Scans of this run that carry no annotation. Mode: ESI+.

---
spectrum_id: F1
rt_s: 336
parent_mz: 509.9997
moz: [507.501, 498.488, 322.363, 451.482, 508.000, 239.174, 402.039, 370.983, 431.248, 388.838]
intensity: [999, 327, 303, 286, 255, 226, 226, 219, 205, 181]

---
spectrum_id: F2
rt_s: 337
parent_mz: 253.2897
moz: [198.929, 85.100, 97.110, 153.131, 192.846, 101.058, 230.140, 200.937, 155.185, 236.058]
intensity: [999, 588, 514, 509, 490, 451, 392, 387, 353, 318]

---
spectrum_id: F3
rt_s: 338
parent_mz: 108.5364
moz: [98.510, 99.533, 97.513, 100.031, 95.369]
intensity: [999, 275, 204, 196, 40]

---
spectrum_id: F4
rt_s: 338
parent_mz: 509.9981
moz: [507.495, 498.492, 508.004, 433.941, 321.931, 498.996, 392.838, 445.454, 442.498, 95.011]
intensity: [999, 260, 235, 193, 139, 139, 125, 116, 112, 102]

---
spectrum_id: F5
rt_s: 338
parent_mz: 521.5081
moz: [507.493, 507.997, 470.348, 498.498, 286.917, 417.843, 449.945, 408.840, 516.497, 321.939]
intensity: [999, 656, 420, 418, 330, 330, 328, 323, 297, 266]

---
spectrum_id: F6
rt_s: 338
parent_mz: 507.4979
moz: [507.495, 498.492, 332.897, 488.824, 454.793, 271.938, 300.069, 370.880, 376.369, 433.689]
intensity: [999, 421, 363, 282, 248, 243, 238, 238, 235, 230]

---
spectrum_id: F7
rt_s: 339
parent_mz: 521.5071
moz: [507.506, 498.488, 508.006, 506.097, 454.852, 321.930, 319.916, 481.019, 454.930, 519.514]
intensity: [999, 472, 384, 306, 300, 280, 259, 235, 215, 199]

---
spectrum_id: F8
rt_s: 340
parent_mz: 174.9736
moz: [174.970, 156.963, 114.089, 169.945, 130.038]
intensity: [999, 243, 218, 218, 91]

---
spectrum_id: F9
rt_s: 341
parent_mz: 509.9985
moz: [507.499, 508.004, 498.502, 499.000, 506.828, 454.945, 223.907, 440.264, 395.995, 447.050]
intensity: [999, 408, 217, 190, 124, 119, 116, 110, 108, 92]

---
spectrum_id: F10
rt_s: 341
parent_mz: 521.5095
moz: [507.498, 499.107, 434.842, 433.952, 495.007, 516.501, 436.840, 519.022, 508.001, 236.966]
intensity: [999, 239, 219, 211, 184, 175, 174, 171, 169, 160]

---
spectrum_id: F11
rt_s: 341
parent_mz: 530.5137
moz: [507.500, 348.011, 529.007, 181.047, 460.770, 418.474, 512.973, 290.904, 435.832, 229.903]
intensity: [999, 391, 322, 295, 286, 274, 274, 271, 268, 257]

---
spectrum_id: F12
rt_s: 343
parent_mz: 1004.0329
moz: [943.998, 945.007, 444.294, 827.599, 883.667, 787.825, 884.200, 489.350, 945.991, 789.998]
intensity: [999, 384, 321, 307, 304, 267, 261, 250, 237, 197]

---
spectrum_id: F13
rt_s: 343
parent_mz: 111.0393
moz: [79.018, 88.028, 107.023, 108.021, 92.941, 100.034]
intensity: [999, 498, 483, 458, 231, 220]

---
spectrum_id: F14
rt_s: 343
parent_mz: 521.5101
moz: [507.495, 498.491, 516.501, 482.831, 334.851, 299.838, 424.480, 451.487, 519.008, 314.382]
intensity: [999, 583, 519, 268, 262, 247, 231, 204, 200, 185]

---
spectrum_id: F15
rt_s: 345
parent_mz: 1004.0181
moz: [943.998, 527.714, 342.856, 807.250, 662.638, 834.274, 555.878, 920.736, 778.744, 923.024]
intensity: [999, 140, 118, 107, 105, 99, 91, 91, 88, 81]

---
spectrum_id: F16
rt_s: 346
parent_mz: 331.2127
moz: [331.211, 329.197, 230.089, 265.136, 97.015, 206.921, 262.890, 239.846, 329.307, 312.921]
intensity: [999, 468, 326, 323, 312, 291, 288, 284, 278, 264]

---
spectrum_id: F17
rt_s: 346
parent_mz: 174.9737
moz: [174.972, 156.960, 164.824, 145.959]
intensity: [999, 167, 45, 33]

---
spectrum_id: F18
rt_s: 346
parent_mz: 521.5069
moz: [507.501, 508.007, 498.496, 504.976, 433.947, 498.990, 369.792, 504.866, 487.307, 452.516]
intensity: [999, 444, 289, 157, 140, 128, 124, 119, 109, 108]

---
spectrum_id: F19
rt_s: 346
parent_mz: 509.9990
moz: [507.496, 507.999, 498.484, 357.864, 95.012, 434.781, 433.236, 370.870, 441.061, 498.655]
intensity: [999, 856, 744, 412, 409, 326, 310, 300, 294, 271]

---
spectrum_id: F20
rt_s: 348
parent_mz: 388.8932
moz: [316.847, 388.896, 296.840, 370.894, 310.912, 283.898, 338.885, 387.268, 369.278, 372.867]
intensity: [999, 904, 845, 845, 837, 779, 757, 698, 654, 654]

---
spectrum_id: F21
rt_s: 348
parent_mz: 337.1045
moz: [337.104, 231.950, 224.929, 329.878, 295.143, 258.046, 161.098, 235.149, 265.090, 318.944]
intensity: [999, 177, 169, 162, 156, 150, 141, 115, 98, 92]

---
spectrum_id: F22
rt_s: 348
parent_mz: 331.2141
moz: [331.216, 251.911, 299.910, 294.919, 328.917, 226.967, 295.331, 253.122, 288.860, 302.730]
intensity: [999, 340, 320, 232, 219, 202, 189, 170, 166, 111]

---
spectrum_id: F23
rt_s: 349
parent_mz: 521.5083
moz: [507.501, 498.985, 498.495, 508.514, 518.992, 507.992, 404.492, 510.002, 451.483, 509.496]
intensity: [999, 306, 301, 244, 230, 226, 144, 144, 142, 140]

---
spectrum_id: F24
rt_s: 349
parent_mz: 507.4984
moz: [498.494, 321.925, 480.736, 450.822, 400.494, 254.973, 425.241, 309.848, 456.810, 380.384]
intensity: [999, 683, 414, 373, 357, 348, 348, 341, 338, 319]

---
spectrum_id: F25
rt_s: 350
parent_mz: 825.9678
moz: [825.970, 418.728, 706.005, 409.466, 469.948, 282.970, 609.234, 673.944, 487.919, 561.924]
intensity: [999, 193, 184, 163, 160, 137, 132, 118, 105, 103]

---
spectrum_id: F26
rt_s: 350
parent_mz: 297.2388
moz: [297.237, 239.130, 270.226, 279.148, 253.216, 276.932, 295.186, 252.034, 265.019, 263.093]
intensity: [999, 174, 174, 168, 141, 139, 133, 123, 115, 82]

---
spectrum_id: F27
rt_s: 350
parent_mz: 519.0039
moz: [507.502, 498.493, 508.009, 519.005, 482.963, 76.037, 434.880, 434.176, 436.849, 451.518]
intensity: [999, 297, 218, 166, 142, 129, 119, 115, 105, 104]

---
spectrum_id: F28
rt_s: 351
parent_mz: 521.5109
moz: [507.494, 498.494, 508.012, 501.950, 516.503, 504.495, 490.805, 329.876, 426.854, 511.522]
intensity: [999, 983, 300, 281, 279, 250, 234, 221, 217, 209]

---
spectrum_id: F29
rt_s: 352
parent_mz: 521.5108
moz: [507.498, 508.010, 372.869, 374.794, 508.530, 480.492, 339.977, 499.491, 411.929, 500.505]
intensity: [999, 429, 307, 303, 259, 230, 225, 218, 202, 198]

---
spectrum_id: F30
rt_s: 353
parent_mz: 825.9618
moz: [825.972, 263.906, 639.398, 277.928, 686.715, 737.051, 561.919, 788.640, 354.899, 704.242]
intensity: [999, 273, 260, 253, 228, 219, 217, 208, 204, 195]

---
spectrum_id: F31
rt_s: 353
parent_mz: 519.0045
moz: [507.503, 498.497, 226.901, 394.283, 507.997, 404.499, 343.897, 396.986, 455.016, 446.728]
intensity: [999, 494, 287, 249, 234, 218, 213, 211, 192, 186]

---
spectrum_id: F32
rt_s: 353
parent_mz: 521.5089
moz: [507.499, 498.495, 305.240, 508.002, 342.912, 349.908, 509.023, 398.849, 247.929, 468.452]
intensity: [999, 516, 255, 240, 237, 235, 235, 231, 225, 225]

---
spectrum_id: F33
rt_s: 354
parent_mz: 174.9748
moz: [174.972, 173.088]
intensity: [999, 53]

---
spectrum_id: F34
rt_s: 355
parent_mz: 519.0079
moz: [507.515, 516.495, 436.158, 499.007, 451.492, 476.797, 339.971, 508.019, 95.013, 395.990]
intensity: [999, 460, 280, 271, 239, 225, 209, 209, 205, 193]

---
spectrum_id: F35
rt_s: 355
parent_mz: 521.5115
moz: [507.498, 498.490, 507.992, 426.868, 452.800, 480.472, 446.417, 285.135, 307.262, 512.019]
intensity: [999, 909, 352, 200, 183, 174, 173, 171, 169, 168]

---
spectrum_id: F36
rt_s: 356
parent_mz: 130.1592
moz: [130.159, 92.941]
intensity: [999, 137]

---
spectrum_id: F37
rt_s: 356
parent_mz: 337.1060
moz: [337.108, 323.937, 312.368, 300.200, 311.199, 335.212, 118.030, 297.069, 239.237, 272.890]
intensity: [999, 186, 172, 164, 152, 140, 116, 111, 110, 97]

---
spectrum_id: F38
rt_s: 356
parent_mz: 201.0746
moz: [201.073, 182.982, 191.144, 144.003, 141.072, 159.967]
intensity: [999, 538, 482, 461, 413, 289]

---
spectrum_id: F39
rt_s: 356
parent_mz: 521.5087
moz: [507.497, 498.486, 510.008, 451.950, 510.521, 347.881, 511.026, 191.019, 499.128, 507.990]
intensity: [999, 414, 394, 286, 281, 264, 261, 257, 233, 233]

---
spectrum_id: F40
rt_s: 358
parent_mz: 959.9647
moz: [959.973, 601.068, 774.018, 902.644, 899.336, 322.930, 790.992, 705.732, 832.646, 747.105]
intensity: [999, 184, 163, 124, 115, 111, 110, 108, 105, 104]

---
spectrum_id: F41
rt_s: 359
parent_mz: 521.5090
moz: [507.500, 498.990, 507.990, 375.876, 385.859, 512.542, 301.910, 453.974, 424.166, 519.493]
intensity: [999, 618, 342, 265, 234, 214, 207, 205, 199, 199]

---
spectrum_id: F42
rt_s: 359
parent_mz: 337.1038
moz: [337.107, 284.892, 335.131, 300.903, 273.857, 322.225, 313.893, 335.216, 318.910, 314.833]
intensity: [999, 304, 292, 244, 223, 171, 135, 120, 102, 66]

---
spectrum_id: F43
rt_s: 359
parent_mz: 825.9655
moz: [825.963, 251.910, 297.938, 427.917, 455.983, 363.813, 521.808, 438.862, 776.482, 790.672]
intensity: [999, 201, 175, 166, 158, 146, 140, 116, 116, 116]

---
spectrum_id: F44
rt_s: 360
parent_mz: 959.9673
moz: [959.961, 868.152, 671.640, 957.989, 949.981, 325.942, 885.666, 845.627, 841.334, 761.207]
intensity: [999, 204, 190, 179, 169, 149, 132, 129, 127, 110]

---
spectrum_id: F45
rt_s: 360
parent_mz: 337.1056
moz: [289.912, 306.882, 262.897, 272.904, 302.977, 211.057, 310.921, 240.098, 295.253, 304.110]
intensity: [999, 911, 879, 639, 544, 528, 496, 448, 320, 264]

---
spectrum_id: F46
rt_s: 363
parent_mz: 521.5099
moz: [507.501, 498.504, 516.505, 395.483, 454.833, 446.678, 349.897, 475.797, 375.932, 150.967]
intensity: [999, 617, 353, 287, 195, 170, 166, 166, 152, 149]

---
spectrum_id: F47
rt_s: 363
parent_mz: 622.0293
moz: [622.034, 540.004, 475.987, 605.921, 493.996, 478.002, 457.795, 391.257, 235.191, 249.893]
intensity: [999, 209, 145, 119, 93, 82, 80, 78, 73, 73]

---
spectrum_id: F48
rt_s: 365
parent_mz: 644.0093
moz: [644.003, 510.122, 459.119, 467.906, 286.887, 365.150, 368.884, 452.767, 367.820, 450.850]
intensity: [999, 427, 302, 299, 273, 264, 256, 244, 235, 215]

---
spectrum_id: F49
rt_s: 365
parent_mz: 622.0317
moz: [622.030, 407.384, 269.938, 297.905, 478.005, 541.001, 464.784, 440.126, 287.958, 311.965]
intensity: [999, 170, 115, 106, 102, 102, 87, 79, 76, 74]

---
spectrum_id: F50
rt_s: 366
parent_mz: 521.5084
moz: [507.497, 498.491, 508.000, 321.950, 250.914, 320.919, 502.814, 431.948, 266.225, 516.537]
intensity: [999, 874, 430, 261, 219, 207, 207, 205, 199, 184]

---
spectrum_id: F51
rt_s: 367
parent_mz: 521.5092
moz: [507.501, 498.498, 519.003, 517.007, 209.961, 453.987, 500.496, 386.471, 501.002, 425.863]
intensity: [999, 470, 202, 160, 101, 100, 100, 98, 97, 94]

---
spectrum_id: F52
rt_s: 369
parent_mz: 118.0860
moz: [118.086, 100.023]
intensity: [999, 613]

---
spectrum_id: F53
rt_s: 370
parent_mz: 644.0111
moz: [644.016, 587.763, 447.834, 625.450, 379.261, 273.137, 627.750, 576.302, 345.112, 386.316]
intensity: [999, 498, 331, 320, 318, 287, 274, 268, 252, 244]

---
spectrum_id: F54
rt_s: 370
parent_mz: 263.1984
moz: [263.198, 232.938, 241.024, 234.964, 192.071]
intensity: [999, 207, 187, 173, 44]

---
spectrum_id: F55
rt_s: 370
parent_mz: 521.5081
moz: [507.497, 451.496, 507.993, 509.497, 498.990, 416.826, 475.270, 489.488, 498.484, 405.849]
intensity: [999, 470, 401, 353, 326, 265, 265, 255, 246, 244]

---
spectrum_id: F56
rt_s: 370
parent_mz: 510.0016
moz: [507.500, 451.489, 498.491, 238.955, 360.380, 474.940, 405.865, 95.009, 250.908, 480.830]
intensity: [999, 534, 369, 238, 234, 225, 215, 211, 206, 197]

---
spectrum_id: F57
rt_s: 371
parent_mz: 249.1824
moz: [249.182, 196.131, 137.001, 186.927, 204.932, 83.082, 230.924, 117.102, 124.089, 229.995]
intensity: [999, 124, 119, 115, 104, 101, 89, 84, 76, 58]

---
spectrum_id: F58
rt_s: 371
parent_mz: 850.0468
moz: [808.006, 809.013, 648.723, 716.336, 847.888, 802.272, 749.148, 742.663, 281.022, 481.310]
intensity: [999, 374, 298, 292, 235, 227, 221, 216, 210, 210]

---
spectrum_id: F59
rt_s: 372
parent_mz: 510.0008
moz: [507.495, 498.489, 508.006, 451.492, 505.963, 320.917, 456.957, 395.892, 441.835, 341.900]
intensity: [999, 554, 537, 339, 205, 202, 188, 185, 185, 183]

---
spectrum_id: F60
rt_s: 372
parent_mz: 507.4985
moz: [498.491, 507.491, 320.886, 364.808, 390.348, 446.492, 451.497, 498.671, 234.922, 498.595]
intensity: [999, 897, 405, 395, 318, 306, 296, 241, 231, 226]

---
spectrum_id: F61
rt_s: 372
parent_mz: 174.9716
moz: [174.973, 156.963, 130.038]
intensity: [999, 321, 199]

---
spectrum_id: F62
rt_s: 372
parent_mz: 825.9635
moz: [825.971, 645.237, 735.860, 772.739, 473.909, 666.237, 682.154, 611.710, 360.850, 518.813]
intensity: [999, 273, 225, 221, 218, 205, 196, 187, 180, 175]

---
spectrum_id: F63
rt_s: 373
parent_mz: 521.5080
moz: [507.502, 498.485, 404.494, 489.488, 473.963, 491.046, 317.025, 508.009, 466.333, 321.924]
intensity: [999, 701, 286, 261, 238, 238, 235, 230, 221, 217]

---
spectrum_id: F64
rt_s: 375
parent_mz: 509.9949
moz: [507.497, 498.493, 312.356, 418.066, 483.145, 377.661, 486.929, 332.936, 498.993, 433.494]
intensity: [999, 340, 270, 268, 268, 218, 191, 182, 182, 178]

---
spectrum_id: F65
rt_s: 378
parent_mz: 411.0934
moz: [411.096, 407.381, 194.905, 409.022, 409.271, 408.881, 390.891]
intensity: [999, 94, 89, 88, 85, 58, 48]

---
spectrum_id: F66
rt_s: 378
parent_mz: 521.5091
moz: [498.994, 519.008, 507.491, 507.511, 498.510, 354.802, 508.002, 247.933, 486.800, 163.972]
intensity: [999, 986, 716, 708, 624, 508, 495, 425, 416, 408]

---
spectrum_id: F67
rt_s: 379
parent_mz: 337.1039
moz: [337.102, 101.065, 294.295, 335.309, 279.958, 315.904, 319.265, 331.218, 330.882, 335.139]
intensity: [999, 215, 195, 195, 186, 177, 177, 140, 136, 134]

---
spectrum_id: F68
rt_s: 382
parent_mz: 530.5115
moz: [507.490, 498.496, 481.864, 508.001, 521.477, 432.754, 473.819, 468.473, 411.945, 492.213]
intensity: [999, 350, 243, 239, 212, 150, 146, 144, 140, 123]

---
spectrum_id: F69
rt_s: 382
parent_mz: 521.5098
moz: [507.502, 498.494, 516.511, 478.879, 480.805, 366.876, 313.834, 330.863, 315.060, 463.825]
intensity: [999, 552, 231, 212, 212, 200, 186, 174, 167, 153]

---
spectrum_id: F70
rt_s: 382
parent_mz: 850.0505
moz: [808.007, 558.204, 847.954, 809.997, 761.125, 850.058, 668.738, 686.809, 563.968, 716.146]
intensity: [999, 186, 165, 159, 153, 151, 141, 135, 129, 129]

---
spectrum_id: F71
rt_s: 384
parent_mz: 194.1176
moz: [174.969, 92.898]
intensity: [999, 384]

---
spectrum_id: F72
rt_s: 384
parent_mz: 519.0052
moz: [507.499, 498.499, 516.502, 457.974, 433.889, 339.878, 283.818, 472.552, 502.947, 480.523]
intensity: [999, 285, 275, 232, 227, 209, 204, 198, 193, 190]

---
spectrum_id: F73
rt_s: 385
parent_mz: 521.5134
moz: [498.498, 507.500, 306.844, 233.037, 426.833, 485.025, 508.495, 495.790, 506.257, 256.985]
intensity: [999, 931, 393, 353, 338, 301, 286, 270, 267, 255]

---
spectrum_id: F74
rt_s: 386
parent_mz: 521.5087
moz: [507.498, 498.493, 499.000, 516.997, 508.019, 84.058, 419.833, 310.303, 351.034, 340.890]
intensity: [999, 720, 500, 381, 344, 341, 334, 291, 261, 236]

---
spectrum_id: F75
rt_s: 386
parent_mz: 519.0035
moz: [507.497, 498.491, 507.999, 368.455, 509.879, 395.477, 486.124, 468.356, 320.900, 476.791]
intensity: [999, 775, 531, 255, 233, 226, 217, 203, 188, 188]

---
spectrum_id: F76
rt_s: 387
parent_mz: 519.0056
moz: [507.498, 376.858, 375.303, 451.492, 498.509, 261.180, 175.991, 348.978, 490.970, 516.505]
intensity: [999, 283, 254, 251, 249, 230, 220, 213, 211, 211]

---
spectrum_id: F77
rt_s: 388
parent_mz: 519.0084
moz: [507.495, 498.490, 507.999, 516.512, 454.931, 431.937, 500.489, 517.271, 509.517, 129.053]
intensity: [999, 192, 191, 118, 109, 96, 89, 89, 79, 75]

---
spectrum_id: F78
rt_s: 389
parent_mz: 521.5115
moz: [507.503, 508.003, 516.471, 455.938, 393.874, 428.856, 320.399, 479.052, 480.495, 227.945]
intensity: [999, 349, 177, 174, 170, 170, 165, 162, 159, 157]

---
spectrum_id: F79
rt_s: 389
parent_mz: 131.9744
moz: [113.965, 115.965, 86.096, 131.976, 118.967]
intensity: [999, 241, 237, 212, 155]

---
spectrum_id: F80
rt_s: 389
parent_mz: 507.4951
moz: [507.499, 340.917, 367.874, 314.816, 323.394, 440.225, 381.847, 493.321, 446.931, 247.925]
intensity: [999, 526, 501, 493, 457, 436, 428, 408, 396, 383]

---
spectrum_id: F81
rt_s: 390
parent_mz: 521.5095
moz: [507.500, 508.003, 498.503, 453.955, 451.492, 480.487, 283.147, 343.856, 486.962, 498.194]
intensity: [999, 686, 366, 344, 302, 270, 215, 213, 199, 199]

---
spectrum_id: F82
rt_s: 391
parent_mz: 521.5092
moz: [507.504, 467.826, 498.492, 451.487, 494.806, 521.510, 499.110, 429.846, 436.817, 492.917]
intensity: [999, 421, 315, 294, 286, 286, 284, 276, 273, 270]

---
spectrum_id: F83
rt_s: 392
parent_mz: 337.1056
moz: [337.107, 277.213, 295.216, 314.007, 236.867, 318.172, 267.141]
intensity: [999, 151, 113, 113, 94, 48, 18]

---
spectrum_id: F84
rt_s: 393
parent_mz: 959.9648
moz: [959.973, 809.314, 869.135, 538.732, 821.172, 911.117, 723.735, 755.625, 718.637, 484.983]
intensity: [999, 151, 121, 115, 107, 101, 97, 95, 94, 89]

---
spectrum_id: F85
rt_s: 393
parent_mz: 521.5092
moz: [507.493, 498.500, 498.988, 508.000, 516.498, 368.971, 386.469, 514.229, 499.996, 264.865]
intensity: [999, 993, 903, 716, 394, 349, 346, 346, 343, 313]

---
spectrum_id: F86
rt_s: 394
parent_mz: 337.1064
moz: [337.106, 277.221, 321.899, 335.155, 321.154]
intensity: [999, 123, 111, 99, 55]

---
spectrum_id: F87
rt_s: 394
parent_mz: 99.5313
moz: [97.030, 77.997, 96.009]
intensity: [999, 355, 327]

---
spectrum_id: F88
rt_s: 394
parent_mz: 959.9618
moz: [959.955, 303.247, 648.744, 894.633, 281.013, 713.958, 869.303, 810.689, 957.989, 503.143]
intensity: [999, 137, 123, 115, 104, 104, 102, 99, 94, 92]

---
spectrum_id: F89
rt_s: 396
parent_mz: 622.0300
moz: [622.029, 475.987, 375.003, 351.966, 527.787, 276.887, 309.962, 227.931, 477.974, 572.899]
intensity: [999, 103, 98, 95, 85, 84, 83, 82, 69, 68]

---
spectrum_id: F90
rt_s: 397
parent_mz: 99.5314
moz: [79.017, 88.025, 97.028, 82.021]
intensity: [999, 541, 166, 136]

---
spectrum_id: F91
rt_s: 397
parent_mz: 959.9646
moz: [959.971, 958.010, 865.645, 625.260, 447.924, 373.130, 856.916, 836.786, 860.606, 762.982]
intensity: [999, 175, 162, 96, 93, 78, 57, 54, 49, 47]

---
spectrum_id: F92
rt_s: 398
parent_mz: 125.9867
moz: [86.079, 83.091, 111.032, 97.026, 107.970, 89.964, 107.951, 120.001]
intensity: [999, 977, 852, 654, 654, 602, 580, 521]

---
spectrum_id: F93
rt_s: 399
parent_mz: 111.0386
moz: [99.532, 90.526, 87.005, 81.519, 98.514, 88.021, 97.512]
intensity: [999, 668, 470, 410, 399, 295, 215]

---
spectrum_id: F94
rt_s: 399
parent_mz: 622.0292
moz: [622.026, 328.846, 393.975, 489.314, 410.889, 506.820, 245.940, 364.843, 311.986, 557.408]
intensity: [999, 142, 130, 124, 121, 113, 111, 107, 106, 102]

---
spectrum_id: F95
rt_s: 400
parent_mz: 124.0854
moz: [124.087, 124.031, 123.672, 124.141]
intensity: [999, 130, 59, 26]

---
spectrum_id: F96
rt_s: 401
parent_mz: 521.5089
moz: [507.497, 498.491, 247.936, 516.510, 452.835, 229.919, 471.497, 453.000, 318.871, 426.832]
intensity: [999, 283, 268, 266, 238, 196, 194, 181, 166, 162]

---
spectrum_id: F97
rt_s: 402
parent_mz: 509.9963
moz: [507.500, 498.491, 433.191, 480.544, 508.494, 400.895, 446.453, 312.024, 360.936, 424.977]
intensity: [999, 650, 381, 363, 349, 309, 301, 298, 294, 280]

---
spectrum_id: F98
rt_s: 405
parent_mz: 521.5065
moz: [507.500, 507.993, 451.499, 498.992, 507.202, 474.815, 489.482, 499.094, 498.475, 337.391]
intensity: [999, 313, 311, 258, 237, 207, 197, 197, 195, 194]

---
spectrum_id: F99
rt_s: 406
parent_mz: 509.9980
moz: [507.495, 498.493, 480.510, 410.785, 388.789, 480.107, 464.026, 187.943, 330.953, 362.867]
intensity: [999, 574, 370, 281, 270, 267, 244, 233, 210, 210]

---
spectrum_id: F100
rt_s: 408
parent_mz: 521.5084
moz: [507.503, 509.487, 279.954, 322.885, 402.160, 516.493, 234.966, 262.921, 508.005, 164.148]
intensity: [999, 397, 305, 285, 276, 270, 249, 231, 229, 215]

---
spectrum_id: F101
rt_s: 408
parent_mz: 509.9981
moz: [507.496, 507.992, 297.895, 482.520, 199.009, 454.034, 171.009, 311.875, 337.884, 275.939]
intensity: [999, 516, 310, 282, 272, 254, 252, 242, 239, 229]

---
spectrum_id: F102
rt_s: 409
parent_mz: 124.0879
moz: [124.087, 124.111, 124.044, 123.124]
intensity: [999, 243, 212, 144]

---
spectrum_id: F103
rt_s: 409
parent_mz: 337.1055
moz: [337.107, 213.882, 321.872, 335.168, 335.207, 295.063, 335.289]
intensity: [999, 287, 269, 216, 203, 183, 44]

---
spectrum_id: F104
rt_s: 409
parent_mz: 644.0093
moz: [644.010, 380.887, 530.814, 635.777, 314.837, 257.234, 359.877, 572.720, 445.502, 420.491]
intensity: [999, 413, 378, 378, 359, 328, 328, 312, 305, 301]

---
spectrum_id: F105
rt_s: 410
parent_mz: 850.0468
moz: [808.000, 850.054, 809.000, 687.182, 507.817, 830.703, 832.998, 532.786, 742.628, 715.733]
intensity: [999, 585, 427, 302, 291, 261, 250, 241, 222, 197]

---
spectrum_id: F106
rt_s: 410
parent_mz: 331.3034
moz: [331.305, 329.252, 306.908, 314.318, 229.107, 312.928, 185.054]
intensity: [999, 577, 535, 507, 500, 436, 359]

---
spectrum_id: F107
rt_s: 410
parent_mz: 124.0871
moz: [124.088, 123.055, 124.037]
intensity: [999, 133, 105]

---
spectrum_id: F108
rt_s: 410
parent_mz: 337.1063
moz: [337.103, 277.210, 308.915, 250.844, 282.957, 101.069, 193.950, 177.128, 250.049, 224.905]
intensity: [999, 327, 229, 223, 208, 197, 187, 180, 178, 172]

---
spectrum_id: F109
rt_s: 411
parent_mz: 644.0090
moz: [644.013, 561.726, 421.837, 401.821, 312.878, 597.250, 608.742, 389.848, 530.269, 575.714]
intensity: [999, 404, 299, 238, 226, 226, 226, 199, 199, 196]

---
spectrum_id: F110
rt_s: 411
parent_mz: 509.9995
moz: [507.506, 508.003, 115.072, 235.010, 396.479, 470.483, 247.939, 451.486, 321.925, 507.461]
intensity: [999, 391, 315, 273, 270, 267, 225, 220, 205, 205]

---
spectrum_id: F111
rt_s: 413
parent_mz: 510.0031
moz: [507.995, 507.496, 460.510, 207.948, 389.318, 250.908, 498.499, 251.005, 507.899, 489.479]
intensity: [999, 732, 479, 421, 417, 384, 384, 329, 326, 307]

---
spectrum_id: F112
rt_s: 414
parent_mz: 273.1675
moz: [139.137, 83.048, 262.914, 238.227, 254.916, 202.108, 230.988, 150.106, 238.945]
intensity: [999, 980, 840, 812, 766, 737, 672, 663, 579]

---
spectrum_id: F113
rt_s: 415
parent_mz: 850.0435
moz: [808.003, 850.052, 768.670, 526.777, 436.822, 471.986, 102.046, 538.718, 707.150, 644.003]
intensity: [999, 465, 355, 329, 281, 272, 247, 244, 233, 219]

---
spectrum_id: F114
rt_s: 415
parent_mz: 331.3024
moz: [331.305, 303.234, 149.064, 308.905, 329.188, 291.903, 174.885, 305.896, 313.296, 218.933]
intensity: [999, 552, 496, 424, 419, 385, 379, 374, 357, 335]

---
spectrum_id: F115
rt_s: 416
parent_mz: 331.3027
moz: [331.303, 313.211, 291.265, 75.024, 313.292, 311.269, 313.161, 295.196]
intensity: [999, 446, 384, 363, 338, 314, 314, 301]

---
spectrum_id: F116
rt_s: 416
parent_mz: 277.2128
moz: [233.122, 269.919, 224.843, 195.118, 248.937, 90.978, 275.284]
intensity: [999, 916, 798, 641, 458, 174, 119]

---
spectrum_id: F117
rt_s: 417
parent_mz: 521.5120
moz: [498.490, 507.498, 498.990, 507.981, 519.506, 516.520, 453.492, 395.482, 456.311, 117.998]
intensity: [999, 749, 351, 298, 259, 211, 202, 195, 193, 173]

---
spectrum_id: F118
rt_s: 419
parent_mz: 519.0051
moz: [507.511, 498.492, 257.930, 508.513, 437.077, 411.940, 517.379, 480.943, 510.149, 516.507]
intensity: [999, 781, 502, 440, 393, 379, 374, 365, 360, 346]

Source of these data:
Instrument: maXis
Method: C18 reverse phase, ESI positive, maXis
Run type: pooled QC
Study: Shiseido skin samples
